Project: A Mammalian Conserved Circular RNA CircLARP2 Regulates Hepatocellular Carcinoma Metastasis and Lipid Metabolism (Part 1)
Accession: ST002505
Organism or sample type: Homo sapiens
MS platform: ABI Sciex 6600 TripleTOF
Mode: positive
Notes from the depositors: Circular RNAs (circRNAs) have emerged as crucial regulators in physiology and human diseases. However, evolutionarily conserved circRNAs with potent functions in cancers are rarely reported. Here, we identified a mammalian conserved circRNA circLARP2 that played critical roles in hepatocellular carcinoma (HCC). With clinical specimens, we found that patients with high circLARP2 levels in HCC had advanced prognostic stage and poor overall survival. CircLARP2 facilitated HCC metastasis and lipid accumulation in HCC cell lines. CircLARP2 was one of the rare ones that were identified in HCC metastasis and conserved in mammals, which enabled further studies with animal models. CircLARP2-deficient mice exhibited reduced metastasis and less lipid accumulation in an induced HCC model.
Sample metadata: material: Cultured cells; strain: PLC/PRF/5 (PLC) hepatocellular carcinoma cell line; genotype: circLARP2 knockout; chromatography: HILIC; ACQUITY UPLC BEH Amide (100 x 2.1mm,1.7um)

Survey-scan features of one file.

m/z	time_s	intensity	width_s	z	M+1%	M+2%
873.698	999	1.6e6	4	1	48	-
868.737	1000	1.2e7	6	1	69	-
899.710	1000	3.9e6	5	1	69	-
925.725	1000	3.0e6	6	1	67	-
763.598	1000	2.6e6	7	1	62	-
1468.030	1000	2.2e6	7	1	99	-
758.642	1000	2.0e6	6	1	74	37
522.524	1000	2.0e6	8	1	30	-
877.726	1000	1.8e6	6	-	-	-
849.837	1000	1.5e6	5	1	66	-
948.799	1000	2.4e7	9	1	67	-
804.779	1000	1.1e7	6	1	63	16
951.800	1000	4.7e6	6	-	-	-
754.690	1000	4.4e6	7	1	58	16
546.524	1000	3.2e6	7	1	38	-
1485.051	1000	2.3e6	9	1	77	-
785.659	1000	2.2e6	7	-	-	-
811.677	1000	2.1e6	9	1	61	-
649.517	1000	1.9e6	11	1	46	-
808.736	1001	2.2e7	7	1	50	14
780.706	1001	2.2e7	7	1	53	28
1473.967	1001	2.1e6	6	1	81	-
621.486	1001	1.5e6	8	1	47	-
481.425	1001	1.5e6	7	-	-	-
741.616	1001	1.5e6	6	-	-	-
535.471	1002	7.4e6	7	1	43	-
1277.352	1002	4.1e6	6	1	86	70
1399.961	1002	3.9e6	10	1	93	-
509.456	1002	2.5e6	11	1	47	-
1276.351	1002	2.5e6	7	-	-	-
789.618	1002	2.2e6	57	-	-	-
1099.912	1002	1.9e6	7	1	70	-
834.752	1003	2.5e7	9	1	59	17
997.865	1003	1.9e7	8	1	60	24
1425.974	1003	1.5e7	10	1	91	-
561.557	1003	8.7e6	6	1	41	-
561.487	1003	8.0e6	18	1	35	-
1395.004	1003	6.8e6	8	1	91	42
507.440	1003	3.7e6	7	1	30	-
752.748	1003	2.0e6	5	1	61	-
703.573	1003	1.7e6	35	-	-	-
1377.978	1004	1.1e7	8	1	84	36
1075.912	1004	9.9e6	9	1	72	32
269.211	1004	2.1e6	272	-	-	-
533.456	1004	1.6e6	8	-	-	-
1531.128	1005	1.6e6	8	1	98	-
946.784	1006	1.2e7	8	1	67	-
844.737	1006	2.1e7	20	-	-	-
832.737	1006	2.0e7	9	1	63	-
1467.951	1006	2.3e6	7	1	73	-
883.757	1006	1.8e6	17	-	-	-
860.768	1007	1.5e7	11	1	59	-
1501.082	1007	1.3e7	8	1	86	44
761.587	1007	8.4e6	61	-	-	-
974.814	1007	7.9e6	9	1	61	-
786.599	1007	7.2e6	63	-	-	-
972.800	1007	3.9e6	13	1	69	-
383.330	1007	3.3e6	15	1	27	-
630.552	1007	1.7e6	8	-	-	-
1001.834	1007	1.6e6	10	-	-	-
1478.001	1008	2.0e7	8	1	87	53
1058.869	1008	1.5e6	6	1	69	-
858.753	1009	1.1e7	17	1	62	-
409.382	1009	4.0e6	5	1	38	-
1493.974	1009	1.6e6	6	-	-	-
597.486	1009	1.6e6	13	-	-	-
926.806	1010	6.7e6	7	-	-	-
886.785	1010	6.4e6	8	-	-	-
1006.820	1010	2.3e6	4	1	60	-
571.471	1010	1.6e6	7	-	-	-
980.803	1011	5.1e6	5	1	73	30
978.788	1011	3.0e6	5	1	94	-
875.709	1011	2.6e6	6	1	55	-
952.773	1011	9.1e6	5	1	67	25
908.769	1011	9.1e6	7	1	64	-
695.502	1011	6.5e6	6	1	60	-
1063.913	1011	6.0e6	8	1	75	-
1482.039	1011	5.5e6	8	1	84	44
778.763	1011	5.3e6	6	1	62	-
936.797	1011	5.1e6	6	1	57	-
786.768	1011	4.4e6	5	1	62	-
804.779	1011	4.1e6	6	1	62	-
1500.073	1011	3.9e6	10	-	-	-
717.674	1011	2.9e6	7	1	51	-
962.815	1011	2.5e6	5	1	80	37
757.667	1011	1.6e6	4	-	-	-
1504.017	1011	1.6e6	7	1	100	-
934.784	1012	6.6e6	7	1	63	-
882.755	1012	3.0e6	18	-	-	-
453.430	1012	2.6e6	4	-	-	-
752.711	1012	2.6e6	6	1	64	26
1391.992	1012	2.5e6	9	1	99	-
592.537	1012	2.1e6	11	-	-	-
1418.008	1013	9.7e6	12	-	-	-
516.513	1013	1.6e6	4	-	-	-
773.661	1014	8.5e6	6	1	48	-
815.651	1014	8.2e6	6	1	55	21
1436.039	1014	5.2e6	8	1	51	-
1466.004	1014	4.5e6	8	1	103	49
1597.426	1014	3.5e6	5	1	102	57
1489.081	1014	2.8e6	8	1	55	-
1439.989	1014	2.8e6	11	1	84	-
1572.413	1014	2.6e6	4	-	-	-
1444.024	1015	1.8e7	8	1	100	-
1461.051	1015	1.3e7	8	1	86	46
841.667	1015	1.1e7	7	1	56	20
1037.896	1015	8.3e6	9	1	64	35
904.830	1015	8.3e6	8	1	52	15
590.521	1015	8.0e6	8	-	-	-
878.814	1015	7.5e6	6	1	55	-
803.711	1015	5.1e6	4	1	57	-
1628.398	1015	3.4e6	5	1	103	87
1576.365	1015	3.3e6	4	1	60	-
865.803	1015	3.0e6	6	-	-	-
1602.380	1015	2.8e6	6	1	148	90
998.814	1015	2.3e6	13	-	-	-
1623.439	1015	2.2e6	4	1	136	82
1487.068	1015	2.1e6	10	1	75	-
493.424	1015	2.0e6	6	-	-	-
311.257	1015	1.9e6	10	-	-	-
890.815	1016	7.1e6	6	1	65	-
663.452	1016	5.0e6	126	-	-	-
1352.369	1016	4.7e6	5	1	78	41
1011.882	1016	4.2e6	7	1	51	-
617.549	1016	3.3e6	8	1	58	-
928.742	1016	2.0e6	6	-	-	-
1473.969	1016	1.6e6	8	-	-	-
548.499	1016	1.5e6	8	-	-	-
867.683	1017	7.9e6	8	1	56	23
930.846	1017	4.2e6	17	1	72	27
829.727	1017	3.6e6	11	1	61	-
1350.370	1017	2.5e6	4	1	121	-
902.727	1017	2.3e6	7	-	-	-
1654.414	1017	2.2e6	5	1	127	67
1470.038	1017	3.0e6	7	-	-	-
609.523	1018	2.9e6	5	-	-	-
854.717	1019	1.9e6	8	-	-	-
877.724	1020	1.5e7	17	1	62	23
954.791	1020	1.2e7	4	1	64	-
982.820	1020	4.9e6	4	1	61	22
893.698	1020	3.2e6	7	1	62	-
697.517	1020	2.3e6	4	1	38	-
573.487	1021	2.3e7	9	1	43	-
1455.010	1021	8.0e6	9	-	-	-
1501.998	1021	1.8e6	14	-	-	-
746.846	1022	3.1e6	5	1	59	-
217.107	1022	2.0e6	99	-	-	-
804.779	1022	1.9e6	4	-	-	-
1449.050	1022	2.3e7	8	1	87	46
1423.035	1022	1.9e7	8	1	81	37
520.508	1022	1.4e7	4	1	36	7
910.784	1022	1.1e7	7	1	59	-
884.768	1022	9.8e6	9	1	63	-
855.743	1022	4.5e6	10	1	68	29
264.268	1022	3.6e6	5	-	-	-
1503.097	1022	3.5e6	9	1	83	47
671.502	1022	3.0e6	5	1	49	-
942.846	1022	2.1e6	8	1	80	-
548.539	1022	2.0e6	4	-	-	-
599.502	1023	1.0e7	9	1	47	-
1427.991	1023	9.8e6	11	1	88	-
1480.020	1023	9.5e6	10	1	84	-
606.551	1023	4.3e6	7	-	-	-
631.565	1023	3.9e6	9	-	-	-
904.739	1023	2.8e6	5	-	-	-
257.226	1023	2.5e6	4	-	-	-
215.179	1023	2.1e6	2	-	-	-
969.727	1023	1.7e6	6	-	-	-
806.794	1023	1.6e6	5	-	-	-
931.749	1024	1.3e7	6	1	68	22
927.740	1024	1.2e7	6	1	55	-
649.517	1024	1.2e7	5	1	45	-
623.502	1024	7.2e6	6	1	47	-
905.757	1024	6.0e6	4	1	72	-
1411.201	1024	4.9e6	4	1	115	65
742.649	1024	4.0e6	6	1	58	-
546.524	1024	3.8e6	7	1	44	-
697.591	1024	3.7e6	6	1	61	-
901.725	1024	3.1e6	5	-	-	-
243.210	1024	2.8e6	6	-	-	-
287.273	1024	2.5e6	4	-	-	-
956.861	1024	2.1e6	11	1	70	-
1006.876	1024	2.0e6	5	1	51	-
259.242	1024	1.8e6	4	-	-	-
273.257	1024	1.8e6	4	-	-	-
1103.942	1024	1.7e6	6	-	-	-
229.195	1024	1.7e6	4	-	-	-
735.546	1024	2.8e6	6	1	51	-
943.713	1024	2.6e6	6	1	58	-
992.860	1024	1.8e6	4	1	62	-
953.756	1025	7.8e6	7	1	72	-
1484.054	1025	3.0e6	8	1	81	61
507.476	1025	2.2e6	9	-	-	-
1100.914	1025	1.6e6	7	-	-	-
509.456	1026	1.7e7	6	1	29	7
537.487	1026	1.4e7	6	1	42	-
829.667	1026	3.4e6	5	1	57	-
980.805	1026	3.1e6	5	1	78	-
787.675	1026	2.6e6	9	-	-	-
788.683	1026	2.1e6	9	-	-	-
